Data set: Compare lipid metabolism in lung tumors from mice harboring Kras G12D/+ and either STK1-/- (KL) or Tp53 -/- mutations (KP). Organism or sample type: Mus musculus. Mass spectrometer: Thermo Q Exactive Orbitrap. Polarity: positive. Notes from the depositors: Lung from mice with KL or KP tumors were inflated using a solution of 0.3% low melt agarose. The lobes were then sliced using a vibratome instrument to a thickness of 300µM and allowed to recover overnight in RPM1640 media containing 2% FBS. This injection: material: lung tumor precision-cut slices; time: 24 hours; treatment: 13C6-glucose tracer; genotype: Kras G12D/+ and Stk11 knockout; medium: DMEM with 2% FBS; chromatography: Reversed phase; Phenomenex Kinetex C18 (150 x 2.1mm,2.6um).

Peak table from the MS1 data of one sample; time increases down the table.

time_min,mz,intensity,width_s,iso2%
14.73,811.795,1.2e6,19,-
14.74,599.503,1.7e6,26,-
14.76,709.599,1.5e6,5,43
14.76,922.723,1.5e6,15,-
14.76,708.595,1.2e6,6,-
14.76,720.665,8.4e5,14,-
14.77,704.582,1.7e6,6,78
14.77,600.506,8.6e5,17,-
14.78,707.592,1.8e6,5,-
14.78,810.791,1.8e6,23,-
14.78,881.758,1.5e6,17,-
14.78,861.730,9.9e5,19,-
14.79,648.592,5.3e6,6,11
14.79,919.716,2.2e6,17,-
14.80,1007.881,1.7e6,40,-
14.80,657.581,1.3e6,17,-
14.81,906.750,4.7e6,17,-
14.82,929.826,5.8e6,22,-
14.82,864.783,5.6e6,18,10
14.82,926.817,3.6e6,16,-
14.82,937.795,2.1e6,22,-
14.82,678.666,1.4e6,5,37
14.82,828.684,1.3e6,10,-
14.82,806.570,1.2e6,19,-
14.82,832.726,1.1e6,32,-
14.83,676.660,4.1e6,6,-
14.83,852.744,3.1e6,16,-
14.83,1498.409,1.2e6,15,-
14.83,813.801,9.1e5,21,-
14.84,935.788,1.6e6,20,-
14.84,887.821,1.5e6,17,-
14.85,677.663,2.0e6,7,-
14.86,685.599,5.3e6,6,66
14.86,683.592,4.2e6,6,-
14.86,680.582,2.1e6,7,70
14.86,852.854,1.5e6,15,-
14.86,855.776,1.2e6,17,-
14.86,882.761,1.0e6,15,-
14.86,840.728,9.3e5,7,-
14.87,844.828,3.3e6,17,-
14.87,846.749,2.2e6,6,-
14.87,1501.409,1.5e6,14,-
14.87,940.807,1.2e6,18,-
14.87,879.766,9.1e5,12,-
14.87,857.871,7.7e5,14,-
14.87,963.759,7.3e5,15,-
14.88,980.278,6.9e6,6,73
14.88,827.710,4.3e6,21,-
14.88,849.845,3.9e6,15,-
14.88,662.644,3.3e6,6,-
14.88,905.817,2.9e6,19,-
14.88,644.634,2.7e6,7,13
14.88,938.798,1.5e6,24,-
14.88,883.808,9.6e5,14,-
14.88,951.742,8.1e5,17,-
14.89,841.817,5.2e6,18,-
14.89,877.786,4.1e6,18,-
14.89,552.497,2.8e6,18,-
14.89,853.858,1.7e6,16,57
14.89,1022.817,1.0e6,37,-
14.89,868.732,9.3e5,7,-
14.90,845.831,4.9e6,16,93
14.90,843.824,4.3e6,17,-
14.90,858.694,4.1e6,11,21
14.90,934.785,2.5e6,21,-
14.90,580.528,1.1e6,17,-
14.90,804.684,1.0e6,7,-
14.90,625.596,9.9e5,15,-
14.90,861.705,9.8e5,8,-
14.90,526.482,8.0e5,18,-
14.91,954.825,1.8e6,19,-
14.91,928.774,1.6e6,17,-
14.91,885.814,1.2e6,15,-
14.91,884.809,1.1e6,16,-
14.91,1630.486,9.9e5,14,69
14.91,843.683,9.9e5,17,-
14.91,859.877,8.1e5,15,-
14.91,851.851,2.6e6,17,-
14.91,692.619,1.1e6,8,-
14.91,881.799,7.7e5,12,-
14.92,842.821,3.3e6,18,-
14.92,1634.499,9.6e5,4,41
14.94,860.676,3.4e6,6,16
14.94,733.608,8.8e5,6,-
14.95,735.614,1.1e6,5,-
14.95,1440.990,1.0e6,8,58
14.95,553.501,1.0e6,17,-
14.96,922.714,9.9e5,9,-
14.97,998.817,1.5e6,14,-
14.98,638.644,6.2e6,6,22
14.98,674.608,3.8e6,5,10
14.98,959.883,2.8e6,52,-
14.98,830.699,2.6e6,10,20
14.98,1423.964,9.6e5,9,56
14.98,1000.832,9.5e5,18,-
14.98,867.786,8.4e5,18,-
14.98,878.761,1.4e6,17,-
14.98,908.764,1.1e6,22,-
15.01,902.728,6.2e6,21,-
15.01,554.513,2.8e6,28,-
15.01,931.753,1.0e6,12,-
15.01,712.681,1.0e6,6,-
15.02,921.853,3.0e6,16,-
15.02,928.743,1.4e6,14,-
15.02,736.576,9.4e5,36,-
15.03,626.513,9.3e5,15,-
15.04,920.709,5.0e6,36,-
15.04,917.839,2.8e6,15,-
15.04,917.698,2.2e6,21,-
15.04,798.712,8.0e5,27,-
15.05,912.822,7.0e6,16,-
15.05,903.792,5.2e6,14,-
15.05,846.740,3.6e6,8,-
15.05,897.716,3.5e6,9,-
15.05,865.713,3.0e6,7,-
15.05,925.866,1.8e6,15,-
15.05,761.589,7.8e5,6,-
15.05,682.670,7.6e5,8,-
15.05,919.846,3.1e6,17,-
15.05,929.791,1.6e6,18,-
15.05,941.801,1.5e6,24,-
15.05,924.863,1.3e6,12,-
15.05,817.716,9.7e5,6,-
15.05,709.608,8.3e5,6,90
15.05,914.768,8.0e5,12,-
15.07,905.798,7.5e6,18,-
15.07,904.796,3.6e6,17,-
15.07,927.873,9.2e5,18,-
15.07,906.759,8.3e5,4,-
15.08,847.743,2.1e6,7,35
15.08,866.716,1.9e6,7,-
15.09,664.691,3.0e6,7,-
15.09,1553.369,1.2e6,4,-
15.09,664.660,9.4e5,6,-
15.10,923.859,2.2e6,19,-
15.10,660.677,1.7e6,6,-
15.10,1481.361,1.2e6,7,-
15.10,688.599,1.1e6,6,-
15.10,678.737,1.0e6,6,-
15.10,662.734,1.0e6,6,-
15.10,908.709,8.5e5,9,-
15.11,1322.263,4.7e6,4,42
15.11,666.697,3.7e6,6,101
15.11,614.623,3.2e6,7,-
15.11,670.711,2.6e6,6,54
15.11,1554.373,2.5e6,6,65
15.11,646.681,2.4e6,5,-
15.11,662.684,2.3e6,6,-
15.11,652.700,1.9e6,7,55
15.11,644.674,1.8e6,7,-
15.11,680.744,1.2e6,7,69
15.11,674.725,1.2e6,6,82
15.11,1529.380,8.6e5,5,94
15.11,1479.353,8.2e5,3,-
15.11,638.654,5.9e6,6,35
15.11,1300.282,5.5e6,4,56
15.11,648.687,2.3e6,7,-
15.11,1532.391,2.3e6,5,54
15.11,642.667,1.3e6,6,-
15.11,1551.362,9.6e5,7,-
15.11,660.727,7.4e5,6,-
15.11,656.714,7.3e5,6,-
15.12,658.670,2.6e6,7,-
15.12,649.691,1.6e6,5,-
15.12,1477.348,8.6e5,7,-
15.13,709.692,1.5e6,8,-
15.13,912.873,7.9e5,19,-
15.14,1480.357,1.0e6,9,-
15.15,1478.351,1.1e6,9,-
15.16,608.634,3.2e6,6,24
15.16,856.714,9.3e5,11,-
15.17,556.530,7.5e6,6,7
15.17,551.503,2.0e6,36,-
15.17,869.747,1.3e6,17,-
15.18,853.717,1.0e6,9,-
15.19,852.713,1.1e6,9,-
15.20,849.704,4.6e6,9,-
15.20,660.656,1.1e6,5,-
15.21,658.649,5.7e6,7,-
15.21,565.555,2.5e6,6,-
15.21,599.503,2.1e6,7,-
15.21,1467.006,1.7e6,6,37
15.22,884.711,1.6e6,9,-
15.22,979.847,1.3e6,33,-
15.22,717.637,1.2e6,15,34
15.22,955.770,9.1e5,12,-
15.23,958.880,3.7e6,51,-
15.23,583.566,2.8e6,6,-
15.23,549.488,2.3e6,16,-
15.23,851.711,1.7e6,9,-
15.23,1449.980,1.3e6,6,51
15.23,852.645,1.2e6,5,-
15.23,852.764,8.9e5,10,-
15.23,620.633,8.6e5,7,-
15.23,870.752,8.2e5,17,-
15.23,1631.489,7.8e5,14,-
15.24,808.775,2.3e6,18,-
15.24,1033.899,1.1e6,27,-
15.24,880.776,9.5e5,16,-
15.25,843.685,1.1e6,14,-
15.25,1630.486,7.8e5,10,-
15.26,716.634,2.5e6,14,-
15.26,809.779,1.3e6,19,-
15.27,920.310,1.0e6,6,74
15.30,1350.372,1.4e6,10,-
15.30,935.789,1.4e6,13,-
15.30,674.608,8.2e5,9,-
15.31,1354.370,1.1e6,9,25
15.33,642.603,5.8e6,7,10
15.33,1353.371,1.3e6,13,-
15.33,647.558,1.1e6,6,-
15.33,610.574,8.4e5,5,-
15.34,919.715,1.1e6,16,-
15.36,895.695,1.8e6,9,-
15.36,912.796,1.2e6,35,-
15.37,620.576,8.2e5,6,-
15.38,537.524,4.1e6,21,-
15.38,893.858,9.0e5,18,-
15.38,855.738,8.3e5,15,-
15.39,698.641,1.1e6,6,-
15.39,905.778,1.1e6,9,-
15.39,1057.898,8.3e5,30,-
15.39,656.582,4.7e6,7,-
15.39,663.605,2.0e6,6,-
15.39,891.851,1.3e6,20,-
15.39,910.851,9.8e5,30,-
15.40,600.592,6.0e6,6,15
15.40,903.740,4.7e6,18,-
15.40,894.692,3.0e6,10,-
15.40,659.593,2.4e6,10,107
15.40,865.764,2.2e6,20,-
15.40,636.656,2.0e6,10,41
15.40,1032.895,1.5e6,27,-
15.40,887.809,1.2e6,17,-
15.40,1004.863,1.2e6,30,-
15.40,897.840,9.2e5,16,-
15.40,928.762,7.4e5,9,-
15.41,565.555,7.2e6,6,14
15.41,906.750,4.0e6,16,-
15.41,605.548,1.7e6,6,-
15.41,904.774,1.6e6,17,-
15.41,980.865,1.5e6,28,-
15.41,905.749,1.2e6,13,-
15.41,889.845,1.1e6,20,-
15.41,895.834,1.0e6,17,-
15.41,893.827,9.9e5,17,-
15.41,908.757,9.4e5,15,-
15.41,909.788,7.6e5,21,-
15.42,583.565,6.6e6,6,11
15.42,888.749,2.9e6,19,-
15.42,884.767,1.7e6,16,-
15.42,658.588,1.5e6,7,-
15.42,887.837,7.4e5,10,-
15.42,664.609,7.4e5,7,-
15.43,538.527,1.5e6,23,-
15.43,1056.895,1.1e6,24,-
15.44,982.879,6.6e6,46,-
15.44,952.777,3.4e6,13,23
15.44,978.847,1.3e6,25,-
15.44,624.592,1.3e6,6,-
15.44,932.806,9.2e5,21,-
15.44,888.840,8.7e5,15,-
15.44,892.854,7.6e5,14,-
15.45,887.745,4.7e6,21,-
15.45,894.830,7.9e5,17,-
15.46,907.754,2.1e6,17,-
15.46,983.883,4.6e6,41,-
15.46,903.719,7.5e5,15,-
15.47,676.623,3.5e6,7,-
15.47,699.677,1.6e6,17,-
15.47,909.820,7.6e5,15,-
15.48,889.758,1.0e6,29,-
15.50,674.733,5.6e6,7,64
15.50,678.747,3.8e6,7,-
15.50,684.767,3.5e6,7,65
15.50,677.627,1.6e6,7,-
15.51,680.754,4.5e6,7,103
15.52,674.641,4.0e6,7,21
15.52,688.780,1.2e6,6,-
15.52,1443.007,1.2e6,9,-
15.52,678.654,1.0e6,6,84
15.52,756.613,9.7e5,7,64
15.52,1425.979,9.7e5,12,46
15.53,845.748,2.9e6,12,29
15.53,946.724,2.0e6,35,-
15.53,881.757,1.9e6,18,-
15.53,759.623,1.4e6,6,94
15.54,627.534,1.1e6,27,-
15.54,1444.009,9.4e5,9,-
15.54,763.636,8.7e5,6,-
15.55,696.686,1.3e6,7,-
15.55,668.618,1.1e6,10,-
15.55,633.581,9.6e5,7,-
15.56,954.847,4.3e6,29,-
15.56,878.759,2.4e6,20,-
15.58,957.859,2.2e6,35,-
15.59,678.676,4.1e6,7,-
15.59,694.670,8.2e5,7,-
15.59,591.571,1.6e6,8,-
15.60,906.838,3.9e6,32,-
15.60,626.608,2.6e6,7,-
15.60,748.696,1.2e6,24,-
15.60,697.589,1.1e6,11,-
15.60,958.858,9.7e5,23,-
15.61,829.747,3.0e6,14,-
15.61,685.608,2.4e6,7,108
15.61,679.679,2.1e6,6,24
15.61,689.621,2.0e6,7,-
15.61,609.581,1.7e6,8,19
15.62,682.598,1.4e6,8,64
15.63,1054.296,7.0e6,6,93
15.63,879.764,1.8e6,21,-
15.63,990.942,8.1e5,39,-
15.64,828.744,4.7e6,15,-
15.64,929.809,1.0e6,3,-
15.64,690.625,7.9e5,7,-
15.65,922.727,3.4e6,9,27
15.65,926.743,9.7e5,5,-
15.66,664.660,5.5e6,7,17
15.66,911.788,2.0e6,21,-
15.66,646.649,4.9e6,6,13
15.66,694.640,2.0e6,18,-
15.66,915.799,8.7e5,23,-
15.67,746.607,9.5e5,11,-
15.67,728.633,9.4e5,7,-
15.68,1004.772,8.8e5,7,-
15.69,914.797,2.7e6,19,-
15.69,954.820,1.3e6,17,-
15.70,577.519,1.3e6,36,-
15.70,736.626,8.8e5,7,-
15.72,913.795,3.7e6,19,-
15.72,910.785,3.3e6,25,-
15.72,954.758,1.2e6,19,-
15.72,732.613,8.1e5,8,73
15.72,956.807,7.6e5,26,-
15.73,742.649,5.5e6,18,-
15.73,906.794,1.4e6,16,-
15.73,858.754,1.4e6,7,-
15.73,602.512,1.3e6,17,-
15.73,943.714,1.2e6,28,-
15.74,1733.526,9.3e5,11,-
15.74,1739.485,7.3e5,9,-
15.75,950.807,5.2e6,23,-
15.75,977.816,5.0e6,19,16
15.75,896.709,4.3e6,22,-
15.75,931.772,1.3e6,9,-
15.75,1003.769,1.0e6,21,-
15.75,860.710,7.9e5,10,-
15.76,902.742,1.4e6,12,-
15.78,898.726,5.5e6,11,-
15.78,928.742,3.8e6,25,-
15.78,893.698,3.0e6,19,-
15.78,898.856,1.3e6,14,-
15.78,580.529,1.3e6,28,-
15.78,938.837,9.6e5,17,-
15.78,918.806,8.9e5,17,-
15.78,1001.759,8.6e5,23,-
15.78,967.817,7.3e5,26,-
15.79,897.712,2.3e6,21,-
15.80,601.519,1.2e6,8,-
15.80,744.656,1.2e6,17,-
15.80,1731.519,1.0e6,13,-
15.80,879.731,3.2e6,22,-
15.81,905.791,1.9e6,17,-
15.81,814.670,1.4e6,6,-
15.81,900.732,1.4e6,12,-
15.81,717.643,8.5e5,6,-
15.82,979.769,2.3e6,14,46
15.82,599.503,2.1e6,13,-
15.82,917.802,2.0e6,17,-
15.82,893.840,1.7e6,14,-
15.82,897.853,1.6e6,18,-
15.82,1469.021,1.6e6,10,51
15.82,956.844,1.5e6,20,-
15.82,1451.996,1.2e6,10,-
15.82,939.841,1.1e6,14,-
15.82,931.814,9.4e5,8,-
15.82,1735.472,7.8e5,17,86
15.83,927.741,6.1e6,28,-
15.83,931.841,6.0e6,27,-
15.83,996.801,5.9e6,15,-
15.83,908.773,1.7e6,18,-
15.83,892.837,1.5e6,18,-
15.83,895.847,1.5e6,18,-
15.83,708.613,1.4e6,7,53
15.83,901.736,1.3e6,14,-
15.83,976.760,1.3e6,17,-
15.83,900.863,1.0e6,12,-
15.83,1473.977,8.6e5,6,54
15.84,931.751,4.0e6,27,-
15.84,999.811,3.7e6,17,-
15.84,882.741,3.3e6,21,-
15.84,711.623,1.7e6,6,-
15.84,933.848,1.5e6,29,-
15.85,881.799,6.8e6,17,102
15.85,935.827,2.2e6,25,-
15.85,713.630,2.0e6,6,67
15.85,896.850,1.5e6,15,-
15.85,977.761,1.4e6,18,-
15.85,1730.515,1.2e6,13,-
